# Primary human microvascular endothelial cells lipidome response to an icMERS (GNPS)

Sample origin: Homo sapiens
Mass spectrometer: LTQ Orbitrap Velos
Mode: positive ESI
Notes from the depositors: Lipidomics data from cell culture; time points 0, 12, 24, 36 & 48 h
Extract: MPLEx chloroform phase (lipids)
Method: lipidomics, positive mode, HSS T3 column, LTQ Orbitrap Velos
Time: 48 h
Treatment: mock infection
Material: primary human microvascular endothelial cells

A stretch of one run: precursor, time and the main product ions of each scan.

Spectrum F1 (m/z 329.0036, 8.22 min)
S (40-100%): 251.027; 252.994
M (10-40%): 175.003
W (0-10%): 99.130; 177.002; 199.076; 200.131; 206.108; 293.187; 310.270; 311.205; 312.283

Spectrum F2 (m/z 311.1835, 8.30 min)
S (40-100%): 195.128; 293.210
M (10-40%): 193.153; 237.134; 255.167; 275.219
W (0-10%): 109.112; 123.100; 137.152; 151.085; 211.193; 223.152; 251.213; 253.213; 265.200; 279.178; 283.206; 294.294

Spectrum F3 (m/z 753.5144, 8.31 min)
S (40-100%): 376.258; 377.261; 378.264
W (0-10%): 278.218; 753.513

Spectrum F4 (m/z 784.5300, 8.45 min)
S (40-100%): 393.294; 409.349; 754.921; 767.395
M (10-40%): 392.432; 401.329; 408.471; 483.455; 723.129; 739.788; 749.566; 766.346; 775.883
W (0-10%): 484.476; 601.438; 731.714; 751.187; 768.090

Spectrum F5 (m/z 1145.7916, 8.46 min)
S (40-100%): 835.742; 878.474; 930.473; 1003.892; 1085.645; 1099.643; 1105.190; 1109.498; 1113.838
M (10-40%): 265.254; 617.121; 656.702; 781.881; 915.387; 960.719; 1116.771; 1118.305; 1128.816

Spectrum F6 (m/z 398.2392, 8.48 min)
S (40-100%): 380.276; 381.269
M (10-40%): 335.327; 353.263; 363.323
W (0-10%): 296.259; 326.229; 337.339; 338.353; 340.268; 352.378; 362.094; 366.253

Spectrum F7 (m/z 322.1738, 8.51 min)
S (40-100%): 304.246; 305.179
M (10-40%): 220.072; 251.141; 264.251; 266.168; 277.162; 303.250
W (0-10%): 210.188; 236.140; 238.175; 252.156; 262.242; 263.234; 276.166; 286.244; 290.192; 294.236

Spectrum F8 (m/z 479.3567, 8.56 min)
S (40-100%): 102.127; 308.195; 392.253; 423.131
M (10-40%): 103.130; 163.051; 179.046; 193.062; 374.242
W (0-10%): 104.133; 139.170; 228.107; 241.255; 295.307; 323.835; 416.293; 447.173; 453.364

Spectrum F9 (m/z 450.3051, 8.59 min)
S (40-100%): 392.253
M (10-40%): 432.356; 433.289
W (0-10%): 376.350; 377.402; 387.202; 393.271; 394.178; 404.378; 405.338; 414.443; 415.378

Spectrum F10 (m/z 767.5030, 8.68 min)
S (40-100%): 392.264
M (10-40%): 648.458; 737.302; 750.556
W (0-10%): 374.338; 375.384; 376.409; 391.354; 392.965; 749.672; 758.690

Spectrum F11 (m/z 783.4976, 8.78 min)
S (40-100%): 392.243
M (10-40%): 374.232; 391.329; 765.643
W (0-10%): 219.203; 308.288; 393.047; 394.165; 401.192; 407.439; 408.381; 481.499; 570.413; 597.358; 725.571; 747.408; 753.409; 766.581

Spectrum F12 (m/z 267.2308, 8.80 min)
S (40-100%): 211.121; 249.196
M (10-40%): 155.078; 231.248
W (0-10%): 99.045; 109.145; 113.095; 119.073; 123.144; 125.127; 127.143; 165.158; 189.185; 191.234; 193.190; 209.229; 225.206; 235.130

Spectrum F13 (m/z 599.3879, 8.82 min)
S (40-100%): 216.065; 298.150; 385.213; 467.350
M (10-40%): 184.148; 302.147; 416.234; 499.258; 581.308
W (0-10%): 159.089; 166.209; 242.090; 459.214; 525.349; 538.549; 539.481; 541.375; 582.418

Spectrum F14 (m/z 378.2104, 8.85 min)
S (40-100%): 266.170; 333.308; 360.297
M (10-40%): 99.115; 115.123; 210.183; 294.172; 342.384; 361.217
W (0-10%): 111.079; 141.132; 221.873; 248.198; 276.168; 304.322; 308.226; 315.282; 318.394

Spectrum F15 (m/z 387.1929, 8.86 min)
S (40-100%): 331.129
M (10-40%): 175.015; 387.191
W (0-10%): 105.069; 231.077; 275.067

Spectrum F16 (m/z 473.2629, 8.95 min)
S (40-100%): 464.803
M (10-40%): 417.308; 455.386; 456.261; 473.258
W (0-10%): 283.101; 371.310; 372.269; 373.245; 387.162; 408.770; 410.390; 413.281; 415.376; 425.340; 427.432; 428.314; 454.522

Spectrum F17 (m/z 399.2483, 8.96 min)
S (40-100%): 199.072; 399.243
M (10-40%): 143.010; 200.076
W (0-10%): 98.984; 101.096; 102.099; 124.051; 124.999; 156.201; 162.150; 205.772; 241.890; 299.163; 300.164; 316.200; 344.234

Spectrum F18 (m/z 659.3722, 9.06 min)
S (40-100%): 547.423; 641.470; 642.482
M (10-40%): 520.350; 599.472; 601.501; 627.518
W (0-10%): 268.238; 321.297; 392.224; 413.196; 433.270; 543.488; 585.405; 613.396; 623.315; 624.549; 629.494

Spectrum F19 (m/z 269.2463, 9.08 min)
S (40-100%): 195.130; 233.207; 237.128; 251.163
M (10-40%): 109.107; 123.112; 127.100; 137.128; 193.153
W (0-10%): 135.056; 149.134; 151.151; 163.122; 177.149; 191.218; 213.099; 223.165; 225.236

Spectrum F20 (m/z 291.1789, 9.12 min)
S (40-100%): 235.080; 273.174
M (10-40%): 149.053; 169.094; 179.066; 221.141
W (0-10%): 123.087; 151.103; 163.099; 191.131; 207.158; 217.220; 231.196; 233.163; 245.101; 249.237; 255.261; 263.117

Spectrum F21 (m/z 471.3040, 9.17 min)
S (40-100%): 102.078; 359.183; 371.215; 424.308
M (10-40%): 123.129; 184.183; 302.256; 331.194; 385.112; 426.251; 428.367; 453.297; 454.300
W (0-10%): 277.222; 411.299; 415.223; 441.229; 462.759

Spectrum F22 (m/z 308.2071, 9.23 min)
S (40-100%): 207.086; 224.120
M (10-40%): 225.213; 290.247; 291.186
W (0-10%): 208.185

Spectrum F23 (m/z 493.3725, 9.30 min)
S (40-100%): 102.127

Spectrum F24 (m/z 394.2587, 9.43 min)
S (40-100%): 309.199; 310.201; 376.248; 394.258
M (10-40%): 308.195
W (0-10%): 281.194; 374.243

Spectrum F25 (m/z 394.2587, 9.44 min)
S (40-100%): 376.235
M (10-40%): 310.195; 377.238
W (0-10%): 309.200; 374.272

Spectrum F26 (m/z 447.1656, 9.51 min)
S (40-100%): 391.106
M (10-40%): 91.054; 353.186
W (0-10%): 105.033; 121.064; 149.059; 259.012; 335.043

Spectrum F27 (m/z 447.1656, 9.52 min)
S (40-100%): 391.132
M (10-40%): 341.185; 429.360; 430.333; 438.448
W (0-10%): 141.149; 149.064; 219.135; 233.101; 251.163; 289.173; 307.287; 353.225; 355.094; 359.309; 387.346; 389.329; 431.220

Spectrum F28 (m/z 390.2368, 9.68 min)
S (40-100%): 306.154; 390.232
M (10-40%): 307.135
W (0-10%): 223.177; 362.201; 372.246

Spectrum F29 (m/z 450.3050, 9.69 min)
S (40-100%): 392.316
M (10-40%): 432.245
W (0-10%): 394.160; 405.305; 433.317

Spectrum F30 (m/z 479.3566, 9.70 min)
S (40-100%): 193.062; 392.253; 423.132
M (10-40%): 163.051; 179.046; 308.196; 374.243
W (0-10%): 161.036; 162.061; 245.091; 342.810; 347.069; 367.068; 367.269; 369.184; 373.080; 447.168; 463.502

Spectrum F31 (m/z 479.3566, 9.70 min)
S (40-100%): 392.226
M (10-40%): 423.136
W (0-10%): 367.132; 392.864; 424.172; 447.183; 461.399

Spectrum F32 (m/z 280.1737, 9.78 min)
S (40-100%): 263.208
M (10-40%): 123.117; 223.277; 245.242
W (0-10%): 109.097; 137.099; 145.117; 151.086; 163.164; 169.105; 197.136; 205.230; 207.130; 221.173; 225.188; 235.218; 239.155; 264.186

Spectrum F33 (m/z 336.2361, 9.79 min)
S (40-100%): 318.186
M (10-40%): 319.184
W (0-10%): 123.107; 124.039; 252.118; 262.213; 266.214; 276.251; 278.258; 280.278; 281.259; 291.225; 300.308; 304.239; 308.224

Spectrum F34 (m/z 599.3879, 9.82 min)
S (40-100%): 216.096; 298.159; 385.257; 467.354
M (10-40%): 184.163; 302.220; 416.243; 499.279
W (0-10%): 159.032; 166.105; 202.107; 345.308; 411.352; 424.374; 538.361; 554.371; 581.535; 582.391

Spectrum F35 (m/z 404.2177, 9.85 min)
S (40-100%): 330.158; 386.309; 387.313
M (10-40%): 170.146; 329.346; 359.242; 376.193; 385.441
W (0-10%): 125.121; 274.133; 320.208; 341.311; 344.357; 346.311; 358.309; 362.248; 369.296; 389.145

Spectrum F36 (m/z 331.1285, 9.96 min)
S (40-100%): 174.987; 275.060; 313.238
M (10-40%): 149.111; 209.111; 231.091
W (0-10%): 83.052; 181.081; 219.154; 227.074; 247.105; 271.129; 273.264; 285.240; 287.182; 295.246; 303.262; 314.249

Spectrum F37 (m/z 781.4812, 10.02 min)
S (40-100%): 390.218
M (10-40%): 736.554; 763.643; 764.627
W (0-10%): 219.183; 278.173; 323.311; 391.235; 392.297; 395.198; 406.247; 617.395; 669.497; 723.546; 735.435; 737.561; 746.672; 751.464

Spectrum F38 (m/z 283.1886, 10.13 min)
S (40-100%): 95.085; 109.101; 123.116; 163.148; 165.163; 195.137; 205.158; 209.153; 227.083; 233.153; 283.187
M (10-40%): 135.080; 139.075; 151.148; 153.090; 191.142; 195.101; 251.163

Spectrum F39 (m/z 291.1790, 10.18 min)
S (40-100%): 235.061; 273.213
M (10-40%): 151.140; 169.122; 179.038; 221.142
W (0-10%): 109.130; 123.144; 133.067; 149.013; 173.115; 207.142; 217.251; 233.134; 245.280; 249.196; 263.264; 274.153

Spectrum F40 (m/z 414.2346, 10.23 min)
S (40-100%): 369.227; 396.299; 397.337
M (10-40%): 313.290; 314.201; 340.396; 351.265; 368.350; 379.242
W (0-10%): 249.181; 309.292; 354.251; 356.279; 357.433; 358.225; 378.418; 395.309; 405.861

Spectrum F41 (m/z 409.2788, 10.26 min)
S (40-100%): 391.335; 392.271
W (0-10%): 121.159; 123.144; 149.143; 223.875; 281.133; 309.289; 321.303; 335.289; 349.353; 350.361; 351.348; 353.311; 363.327; 365.299; 381.318; 393.104

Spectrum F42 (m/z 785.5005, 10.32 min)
S (40-100%): 392.235; 393.250; 394.275; 755.289; 768.471; 776.987
M (10-40%): 375.275; 725.526; 755.964; 767.742; 769.085; 777.596; 785.501
W (0-10%): 308.260; 376.386; 647.462; 740.910; 753.558

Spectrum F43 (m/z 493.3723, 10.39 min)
S (40-100%): 102.114; 392.269
M (10-40%): 475.413; 476.437
W (0-10%): 374.362; 393.164; 433.417; 435.414; 447.350; 448.238

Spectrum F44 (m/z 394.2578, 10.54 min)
S (40-100%): 309.199; 310.201; 376.248
M (10-40%): 281.195; 282.198; 308.196; 394.259
W (0-10%): 208.115; 239.198; 374.241

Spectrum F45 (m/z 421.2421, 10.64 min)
S (40-100%): 319.169; 376.258
M (10-40%): 337.159
W (0-10%): 320.186; 375.331; 376.866; 403.325; 404.234

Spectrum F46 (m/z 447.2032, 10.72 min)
S (40-100%): 353.204; 391.147; 438.472
M (10-40%): 289.268; 341.144; 429.312; 430.345
W (0-10%): 165.082; 219.021; 233.026; 249.203; 251.167; 279.170; 307.303; 335.152; 355.173; 389.290; 401.337

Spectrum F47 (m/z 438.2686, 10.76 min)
S (40-100%): 309.199; 375.246; 393.256
M (10-40%): 291.193; 308.196; 337.186; 338.233
W (0-10%): 117.869; 161.199; 167.155; 227.199; 278.919; 298.204; 300.914; 329.325; 392.250; 419.741

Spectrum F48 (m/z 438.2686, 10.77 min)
S (40-100%): 421.237
M (10-40%): 393.270
W (0-10%): 338.226; 392.278

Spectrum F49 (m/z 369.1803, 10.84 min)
S (40-100%): 247.119; 313.136
M (10-40%): 351.273
W (0-10%): 149.077; 191.116; 219.145; 248.953; 271.281; 295.182; 309.229; 323.250; 327.106; 333.293; 352.267

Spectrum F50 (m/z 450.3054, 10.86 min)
S (40-100%): 392.240; 432.332
M (10-40%): 394.179; 405.339; 433.284
W (0-10%): 315.217; 320.295; 348.304; 376.409; 386.672; 387.283; 390.344; 393.330; 403.257; 404.473; 414.349; 422.403; 441.523

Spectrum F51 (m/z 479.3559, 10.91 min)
S (40-100%): 392.216
M (10-40%): 367.292; 461.308
W (0-10%): 211.168; 227.123; 228.215; 325.257; 347.255; 361.300; 366.339; 405.371; 419.421; 421.433; 423.270; 433.351; 434.435; 443.442; 462.328

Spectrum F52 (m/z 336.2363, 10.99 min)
S (40-100%): 291.270; 318.262; 336.239
M (10-40%): 133.078; 195.152; 196.126; 252.265; 308.344; 319.268
W (0-10%): 123.117; 177.112; 178.153; 230.195; 254.136; 278.231; 281.230; 294.229; 304.300

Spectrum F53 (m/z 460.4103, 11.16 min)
S (40-100%): 348.300
M (10-40%): 140.128; 321.289
W (0-10%): 347.371; 349.302; 415.288; 442.332; 443.286

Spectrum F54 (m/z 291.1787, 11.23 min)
S (40-100%): 235.045; 273.198
M (10-40%): 151.076; 169.151; 179.129
W (0-10%): 89.058; 133.088; 149.143; 173.163; 191.119; 207.128; 221.152; 229.267; 233.267; 235.730; 245.239; 249.217; 263.254

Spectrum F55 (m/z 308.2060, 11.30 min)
S (40-100%): 221.152; 253.137
M (10-40%): 277.243; 290.275; 291.195
W (0-10%): 115.101; 161.179; 188.243; 207.157; 224.143; 249.311; 250.185; 263.311; 272.307

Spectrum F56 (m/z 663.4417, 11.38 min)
S (40-100%): 603.407; 646.393
M (10-40%): 607.432
W (0-10%): 551.377; 655.076

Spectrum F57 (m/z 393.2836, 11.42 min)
S (40-100%): 309.199; 375.246
M (10-40%): 149.059; 308.196; 337.023
W (0-10%): 119.085; 123.080; 123.116; 207.112; 208.116; 233.149; 261.145; 271.131; 281.210; 291.187; 307.184; 333.237

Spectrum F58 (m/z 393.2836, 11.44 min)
S (40-100%): 375.287; 376.260
M (10-40%): 309.204
W (0-10%): 308.217; 333.331; 335.195; 337.155; 347.222; 357.297; 376.890

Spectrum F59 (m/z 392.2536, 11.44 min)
S (40-100%): 307.183; 308.187
M (10-40%): 306.180; 374.242
W (0-10%): 140.147; 207.111; 222.126; 223.127; 274.850; 309.173; 364.247; 387.783

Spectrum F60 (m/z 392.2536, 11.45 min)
S (40-100%): 374.260
M (10-40%): 307.270; 308.255
W (0-10%): 290.258; 306.248; 374.974
